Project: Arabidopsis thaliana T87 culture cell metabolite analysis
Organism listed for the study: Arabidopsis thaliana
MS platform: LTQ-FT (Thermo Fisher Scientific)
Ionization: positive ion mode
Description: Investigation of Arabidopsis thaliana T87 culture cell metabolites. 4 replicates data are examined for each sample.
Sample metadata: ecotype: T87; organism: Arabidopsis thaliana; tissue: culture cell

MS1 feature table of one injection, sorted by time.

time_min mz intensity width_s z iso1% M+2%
48.86 731.542 4.6e3 17 - - -
48.89 729.446 5.6e3 23 - - -
48.89 252.217 4.7e3 35 - - -
48.89 229.140 2.8e3 13 - - -
48.91 735.495 5.3e3 37 - - -
48.91 704.503 3.7e3 12 - - -
48.91 223.463 3.6e3 21 - - -
48.92 207.159 2.8e3 11 - - -
48.94 271.188 2.9e4 36 - - -
48.97 249.207 5.0e3 5 - - -
49.02 266.232 1.8e4 53 - - -
49.09 207.159 3.0e3 12 - - -
49.10 705.315 5.4e3 12 - - -
49.12 513.307 4.7e3 5 - - -
49.17 295.267 4.8e3 21 - - -
49.17 702.487 2.9e3 51 - - -
49.21 752.517 4.3e3 16 - - -
49.23 1225.810 1.3e4 14 1 76 -
49.23 391.285 5.8e3 43 - - -
49.24 517.338 4.8e4 13 1 24 -
49.24 539.308 2.0e4 13 1 21 -
49.24 271.185 8.7e3 42 - - -
49.24 607.306 4.7e3 11 - - -
49.26 499.327 5.1e4 12 1 26 -
49.26 1050.694 3.6e4 9 1 68 21
49.26 355.285 2.6e4 10 1 24 -
49.26 555.294 1.4e4 10 - - -
49.26 267.182 1.4e4 12 - - -
49.26 527.825 1.1e4 8 2 47 -
49.26 499.317 7.8e3 12 - - -
49.26 269.662 7.0e3 13 - - -
49.26 267.184 6.2e3 9 - - -
49.26 267.181 5.7e3 15 - - -
49.26 258.669 5.3e3 6 - - -
49.26 355.279 3.8e3 12 - - -
49.26 1245.781 3.6e3 5 - - -
49.28 271.189 1.5e4 7 - - -
49.28 1223.797 1.3e4 9 1 59 -
49.28 269.660 1.0e4 12 - - -
49.28 1033.667 9.4e3 8 1 61 -
49.28 1249.806 5.4e3 12 - - -
49.28 267.179 4.3e3 17 - - -
49.31 1218.842 7.0e3 6 1 67 -
49.31 269.658 5.6e3 15 2 51 -
49.31 527.817 5.1e3 7 - - -
49.32 1220.857 8.4e3 10 - - -
49.32 541.328 5.8e3 8 - - -
49.32 269.657 5.3e3 13 2 55 -
49.32 1050.650 3.6e3 9 - - -
49.34 597.279 4.3e3 14 - - -
49.40 708.491 7.0e3 22 - - -
49.44 294.264 1.7e4 47 - - -
49.44 620.438 6.9e3 15 - - -
49.44 224.185 3.2e3 19 - - -
49.47 711.497 1.2e4 82 - - -
49.47 707.443 2.7e3 14 - - -
49.49 685.461 3.3e3 14 - - -
49.52 271.188 3.2e4 43 - - -
49.55 728.524 1.1e4 37 - - -
49.55 736.498 3.3e3 16 - - -
49.58 709.457 2.3e3 13 - - -
49.61 687.497 2.9e4 190 - - -
49.61 729.527 4.8e3 36 - - -
49.63 733.479 9.3e3 41 - - -
49.63 352.262 2.2e3 4 - - -
49.65 224.185 2.3e3 8 - - -
49.66 884.594 7.3e3 11 - - -
49.66 731.461 5.6e3 36 - - -
49.66 731.543 4.3e3 36 - - -
49.70 729.445 8.1e3 25 - - -
49.71 735.495 5.5e3 26 - - -
49.73 703.511 1.0e4 100 - - -
49.73 532.385 4.1e3 20 - - -
49.73 621.442 2.7e3 10 - - -
49.74 271.188 2.8e4 8 1 16 -
49.74 207.159 3.3e3 13 - - -
49.78 730.540 8.2e3 39 - - -
49.78 708.466 7.1e3 22 - - -
49.78 685.462 3.1e3 24 - - -
49.78 252.216 2.9e3 17 - - -
49.79 709.479 2.2e4 39 - - -
49.81 266.232 1.5e4 15 - - -
49.83 352.262 3.2e3 13 - - -
49.84 704.524 2.7e4 43 - - -
49.84 686.485 1.3e4 189 - - -
49.84 710.483 9.6e3 37 - - -
49.84 250.209 4.3e3 10 - - -
49.86 707.463 1.9e4 39 - - -
49.87 688.501 1.4e4 194 - - -
49.87 576.412 5.1e3 40 - - -
49.87 267.236 3.9e3 12 - - -
49.89 604.339 6.6e3 11 - - -
49.91 271.188 2.9e4 8 - - -
49.91 252.217 2.8e3 10 - - -
49.91 295.267 2.6e3 5 - - -
49.92 598.381 2.1e4 11 1 28 -
49.92 702.508 2.1e4 40 - - -
49.92 401.290 1.0e4 11 - - -
49.92 687.477 3.3e3 13 - - -
49.94 603.336 2.1e4 11 - - -
49.94 603.320 4.0e3 8 - - -
49.95 685.482 2.5e4 186 - - -
49.95 734.482 4.4e3 19 - - -
49.95 643.589 4.3e3 21 - - -
49.95 704.502 2.9e3 26 - - -
49.95 598.366 2.3e3 7 - - -
49.97 266.233 1.5e4 10 - - -
49.97 272.191 6.1e3 23 - - -
49.97 224.185 4.4e3 5 - - -
49.97 517.327 2.4e3 5 - - -
49.98 840.569 2.1e4 9 1 49 -
49.98 1055.652 1.4e4 4 - - -
49.98 539.308 8.8e3 6 - - -
49.98 845.523 5.9e3 5 - - -
49.98 267.181 4.3e3 7 - - -
49.98 829.508 3.7e3 6 - - -
50.00 517.338 3.0e4 7 1 26 -
50.00 355.284 9.5e3 4 - - -
50.08 396.030 5.2e3 4 - - -
50.10 369.076 2.9e4 5 - - -
50.10 576.099 2.4e4 5 - - -
50.10 736.157 2.0e4 4 - - -
50.10 1133.182 1.6e4 3 - - -
50.10 369.073 1.3e4 4 - - -
50.10 1054.814 9.0e3 4 - - -
50.10 369.070 8.4e3 4 - - -
50.11 1422.391 2.3e4 4 - - -
50.13 1407.436 4.7e4 4 1 52 -
50.13 1046.330 1.8e4 6 2 90 -
50.13 1038.345 1.4e4 6 2 173 -
50.13 807.159 1.4e4 6 - - -
50.13 365.106 6.9e3 7 - - -
50.13 382.077 5.9e3 7 - - -
50.16 867.283 2.0e4 6 2 105 -
50.16 223.470 7.1e3 7 - - -
50.16 381.089 3.9e3 8 - - -
50.17 525.167 5.4e4 9 2 45 -
50.17 696.226 4.0e4 7 2 94 -
50.17 875.273 3.9e4 6 2 56 -
50.17 1049.325 9.2e3 6 - - -
50.17 525.155 6.9e3 7 - - -
50.17 352.107 6.8e3 6 - - -
50.19 753.216 2.3e4 7 - - -
50.20 769.194 4.8e4 10 1 28 -
50.20 743.187 1.6e4 10 - - -
50.20 533.144 9.6e3 8 - - -
50.20 362.092 8.7e3 8 - - -
50.22 707.211 5.1e4 10 1 34 -
50.22 362.097 4.6e4 10 2 24 -
50.22 354.109 2.6e4 10 2 29 -
50.22 411.099 2.2e4 14 - - -
50.22 715.199 1.6e4 5 2 77 -
50.22 759.141 8.1e3 9 - - -
50.22 741.656 6.0e3 3 - - -
50.22 379.583 5.1e3 7 - - -
50.22 775.162 4.2e3 7 - - -
50.22 411.092 3.7e3 9 - - -
50.22 353.608 3.0e3 9 - - -
50.24 723.188 4.2e4 7 - - -
50.24 775.186 3.3e4 8 1 56 26
50.24 520.102 7.1e3 13 - - -
50.24 607.143 4.4e3 7 - - -
50.24 361.593 3.3e3 7 - - -
50.25 533.160 4.5e4 9 1 21 -
50.25 362.099 3.3e4 6 2 34 -
50.25 544.142 3.0e4 7 2 52 -
50.25 536.153 1.7e4 6 2 52 -
50.25 552.131 1.3e4 10 - - -
50.25 555.128 1.1e4 8 - - -
50.25 659.140 1.1e4 13 - - -
50.25 373.083 6.0e3 7 - - -
50.25 401.071 4.4e3 9 - - -
50.25 361.596 3.7e3 9 - - -
50.29 791.164 1.4e4 9 - - -
50.29 427.069 1.1e4 7 - - -
50.29 365.094 8.7e3 9 - - -
50.29 417.049 8.3e3 11 - - -
50.29 425.115 5.2e3 7 - - -
50.29 734.676 5.1e3 7 - - -
50.29 629.112 4.5e3 6 - - -
50.29 427.082 4.3e3 5 - - -
50.29 480.077 4.1e3 6 - - -
50.29 213.538 3.8e3 5 - - -
50.29 776.164 2.7e3 9 - - -
50.29 427.091 2.4e3 6 - - -
50.29 791.136 1.8e3 7 - - -
50.30 497.086 8.3e3 17 1 18 -
50.30 563.116 7.9e3 8 - - -
50.30 547.139 4.4e3 6 - - -
50.30 495.042 2.1e3 17 - - -
50.32 213.539 5.8e3 11 - - -
50.32 510.018 1.2e3 17 1 37 -
50.32 597.606 8.5e2 13 - - -
50.32 474.101 8.5e2 13 - - -
50.32 859.146 7.7e2 13 - - -
50.32 433.070 7.6e2 17 - - -
50.32 384.068 7.0e2 17 - - -
50.32 265.024 6.0e2 17 - - -
50.32 556.024 5.9e2 17 - - -
50.32 510.029 5.7e2 17 - - -
50.32 605.095 4.7e2 13 - - -
50.32 392.057 4.6e2 17 - - -
50.32 631.093 4.2e2 13 - - -
50.36 495.053 1.8e4 18 - - -
50.36 479.075 1.1e4 14 - - -
50.36 511.031 3.7e3 17 - - -
50.36 481.073 2.8e3 17 - - -
50.36 247.527 1.6e3 13 - - -
50.36 525.996 1.2e3 17 - - -
50.36 449.048 9.5e2 17 - - -
50.36 544.007 9.5e2 17 - - -
50.36 563.030 9.2e2 17 - - -
50.36 407.071 8.9e2 17 - - -
50.36 589.617 7.5e2 17 2 62 -
50.36 239.538 7.0e2 13 - - -
50.36 526.007 6.8e2 17 - - -
50.36 441.058 6.2e2 13 - - -
50.36 593.058 5.9e2 17 - - -
50.36 333.160 5.7e2 13 - - -
50.36 464.062 5.4e2 13 - - -
50.36 485.025 4.4e2 13 - - -
50.36 615.133 4.1e2 13 - - -
50.36 639.082 3.6e2 13 - - -
50.36 479.990 3.1e2 13 - - -
50.39 223.474 8.5e3 11 - - -
50.39 497.051 5.0e3 13 - - -
50.42 445.122 1.8e3 17 - - -
50.42 429.090 1.3e3 13 - - -
50.42 519.142 1.3e3 17 - - -
50.42 561.973 1.0e3 17 - - -
50.42 355.071 1.0e3 13 - - -
50.42 324.208 1.0e3 17 - - -
50.42 503.110 1.0e3 13 - - -
50.42 371.103 9.2e2 17 - - -
50.42 528.029 6.8e2 13 - - -
50.42 514.027 6.0e2 17 - - -
50.42 513.064 4.9e2 13 - - -
50.48 499.084 1.6e3 17 - - -
50.48 572.002 8.2e2 13 - - -
50.48 427.060 3.9e2 17 - - -
51.65 223.478 2.2e2 17 - - -
52.18 223.478 2.4e2 13 - - -
53.41 223.479 3.4e3 17 - - -
53.41 223.482 2.5e3 18 - - -
54.41 223.479 3.2e2 35 - - -
55.37 223.479 2.1e2 23 - - -
